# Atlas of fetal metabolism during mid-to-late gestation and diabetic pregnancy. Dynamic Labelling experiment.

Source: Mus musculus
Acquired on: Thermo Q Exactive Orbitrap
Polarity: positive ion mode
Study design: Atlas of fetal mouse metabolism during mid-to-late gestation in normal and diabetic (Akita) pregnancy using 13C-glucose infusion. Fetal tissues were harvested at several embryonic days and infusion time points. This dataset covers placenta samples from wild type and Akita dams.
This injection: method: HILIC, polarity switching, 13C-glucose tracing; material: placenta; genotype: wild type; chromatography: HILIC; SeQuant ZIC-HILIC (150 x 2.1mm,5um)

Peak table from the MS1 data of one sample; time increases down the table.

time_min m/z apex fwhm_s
25.39 299.2573 2.6e3 27
25.39 212.1274 2.3e3 30
25.39 195.1740 2.0e3 20
25.44 277.1788 2.5e3 20
25.44 115.0504 2.3e3 34
25.50 112.1082 4.0e4 87
25.50 252.0478 3.2e3 30
25.50 224.0913 2.8e3 44
25.50 318.1689 2.7e3 50
25.55 257.1640 2.5e3 33
25.55 390.9626 2.1e3 23
25.61 134.0711 3.5e3 161
25.61 131.0814 3.0e3 47
25.61 392.2863 2.5e3 94
25.61 198.1234 1.9e3 30
25.67 91.0546 2.3e4 34
25.67 241.2157 2.9e3 134
25.67 72.0449 2.3e3 40
25.67 128.1433 1.9e3 23
25.67 199.1326 1.9e3 37
25.72 202.2161 2.0e4 23
25.72 422.1828 3.2e3 144
25.72 280.1615 2.9e3 64
25.72 537.1637 2.8e3 20
25.72 148.1118 2.6e3 44
25.72 244.1175 2.6e3 67
25.78 277.1061 2.4e3 30
25.78 151.0752 2.2e3 27
25.78 181.0856 2.0e3 30
25.83 228.2678 4.0e3 13
25.83 139.0864 2.9e3 47
25.83 272.2576 2.6e3 74
25.89 171.1201 3.5e3 54
25.89 79.0241 2.9e3 50
25.89 278.2015 2.8e3 114
25.89 452.3200 2.7e3 84
25.89 130.0320 2.6e3 104
25.89 224.1275 2.4e3 27
25.95 95.0859 9.8e4 17
25.95 109.1015 4.3e4 53
